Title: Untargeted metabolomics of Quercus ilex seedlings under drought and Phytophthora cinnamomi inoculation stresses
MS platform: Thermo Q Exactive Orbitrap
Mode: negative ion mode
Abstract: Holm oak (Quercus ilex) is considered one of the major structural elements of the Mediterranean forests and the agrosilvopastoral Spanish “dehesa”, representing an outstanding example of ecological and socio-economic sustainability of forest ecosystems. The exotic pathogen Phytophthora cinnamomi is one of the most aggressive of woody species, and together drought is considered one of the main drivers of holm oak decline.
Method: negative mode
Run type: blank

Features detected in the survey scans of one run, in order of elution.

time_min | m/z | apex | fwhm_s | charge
12.43 | 248.0796 | 1.5e5 | 3 | -
12.43 | 599.8624 | 1.7e5 | 10 | -
12.43 | 180.9809 | 1.5e5 | 3 | -
12.44 | 594.8635 | 1.1e6 | 107 | -
12.44 | 306.9185 | 8.1e5 | 252 | -
12.44 | 248.9722 | 2.5e5 | 5 | -
12.44 | 888.7430 | 2.0e5 | 8 | -
12.44 | 766.8212 | 1.8e5 | 4 | -
12.44 | 113.5544 | 9.6e5 | 7 | -
12.44 | 112.4199 | 7.7e5 | 3 | -
12.44 | 431.9293 | 1.5e5 | 18 | -
12.45 | 476.8374 | 1.6e5 | 10 | -
12.45 | 607.8192 | 1.6e5 | 2 | -
12.45 | 516.8462 | 2.1e5 | 29 | -
12.45 | 469.8788 | 2.0e5 | 4 | -
12.46 | 182.9769 | 3.2e5 | 86 | -
12.46 | 78.9589 | 3.6e6 | 5 | -
12.46 | 170.9103 | 1.6e5 | 14 | -
12.47 | 382.9107 | 2.1e5 | 70 | -
12.47 | 180.9809 | 1.5e5 | 2 | -
12.47 | 318.9515 | 4.4e5 | 120 | -
12.47 | 172.9409 | 1.9e5 | 39 | -
12.47 | 270.8996 | 1.7e5 | 19 | -
12.48 | 101.9336 | 2.4e6 | 47 | -
12.48 | 112.4180 | 5.4e5 | 2 | -
12.48 | 715.8165 | 2.0e5 | 34 | -
12.48 | 115.0396 | 1.5e5 | 3 | -
12.48 | 112.9817 | 2.7e6 | 10 | -
12.48 | 656.7813 | 1.5e5 | 4 | -
12.49 | 230.9342 | 1.5e5 | 9 | -
12.50 | 376.9033 | 1.8e5 | 14 | -
12.50 | 584.8834 | 1.6e5 | 5 | -
12.50 | 117.9189 | 1.6e5 | 8 | -
12.50 | 542.8386 | 6.4e5 | 72 | -
12.50 | 579.8423 | 3.9e5 | 29 | -
12.50 | 391.9041 | 3.1e5 | 52 | -
12.50 | 534.8569 | 1.8e5 | 4 | -
12.50 | 115.9961 | 1.6e5 | 8 | -
12.50 | 401.9248 | 1.5e5 | 10 | -
12.51 | 113.5532 | 5.5e5 | 4 | -
12.51 | 112.9932 | 4.8e5 | 4 | -
12.51 | 448.8379 | 2.1e5 | 19 | -
12.51 | 174.9635 | 1.7e5 | 3 | -
12.51 | 420.8392 | 1.7e5 | 12 | -
12.51 | 174.9260 | 1.7e5 | 2 | -
12.51 | 96.9739 | 1.6e5 | 3 | -
12.51 | 448.9095 | 1.8e5 | 46 | -
12.52 | 357.9213 | 2.6e5 | 108 | -
12.52 | 537.8654 | 2.4e5 | 23 | -
12.52 | 323.9167 | 3.6e5 | 72 | -
12.52 | 507.8745 | 1.5e5 | 6 | -
12.52 | 578.7958 | 1.5e5 | 4 | -
12.53 | 244.9473 | 2.3e5 | 29 | -
12.53 | 317.8997 | 1.7e5 | 5 | -
12.53 | 118.0296 | 1.7e5 | 4 | -
12.53 | 800.8149 | 1.6e5 | 15 | -
12.53 | 584.8129 | 2.5e5 | 35 | -
12.54 | 248.9726 | 2.7e5 | 9 | -
12.54 | 527.8786 | 2.0e5 | 54 | -
12.54 | 314.8817 | 1.9e5 | 12 | -
12.54 | 238.9100 | 1.8e5 | 26 | -
12.54 | 112.9995 | 1.6e5 | 3 | -
12.54 | 444.8919 | 1.5e5 | 11 | -
12.54 | 78.9589 | 3.7e6 | 6 | -
12.54 | 186.9385 | 9.4e5 | 98 | -
12.54 | 86.9862 | 5.9e5 | 67 | -
12.54 | 84.9906 | 5.6e5 | 82 | -
12.54 | 296.9503 | 3.2e5 | 39 | -
12.54 | 468.8444 | 1.9e5 | 12 | -
12.54 | 706.8206 | 1.7e5 | 9 | -
12.54 | 180.9809 | 1.6e5 | 2 | -
12.55 | 368.9060 | 4.6e5 | 98 | -
12.55 | 613.8361 | 3.5e5 | 19 | -
12.55 | 112.9949 | 3.3e5 | 3 | -
12.55 | 133.0180 | 2.2e5 | 81 | -
12.55 | 520.8070 | 1.6e5 | 7 | -
12.55 | 548.8566 | 6.1e5 | 92 | -
12.55 | 425.9092 | 2.1e5 | 104 | -
12.55 | 448.9095 | 1.9e5 | 5 | -
12.55 | 522.9136 | 1.8e5 | 9 | -
12.55 | 724.7698 | 1.7e5 | 3 | -
12.55 | 172.9292 | 1.6e5 | 13 | -
12.55 | 545.8238 | 1.5e5 | 3 | -
12.55 | 539.8317 | 1.5e5 | 5 | -
12.55 | 98.9067 | 1.5e5 | 4 | -
12.56 | 112.4198 | 9.7e5 | 2 | -
12.56 | 662.8516 | 5.0e5 | 84 | -
12.56 | 474.8668 | 1.6e5 | 3 | -
12.56 | 248.0795 | 1.5e5 | 6 | -
12.56 | 511.8549 | 2.7e5 | 33 | -
12.57 | 752.8191 | 6.2e5 | 81 | -
12.57 | 515.8955 | 4.2e5 | 117 | -
12.57 | 684.7810 | 2.8e5 | 21 | -
12.57 | 749.8100 | 1.7e5 | 7 | -
12.57 | 265.9503 | 1.6e5 | 40 | -
12.57 | 244.8971 | 4.6e5 | 71 | -
12.57 | 469.8790 | 2.9e5 | 3 | -
12.58 | 91.0035 | 3.7e6 | 2 | -
12.58 | 607.8189 | 1.7e5 | 3 | -
12.58 | 734.8276 | 1.6e5 | 6 | -
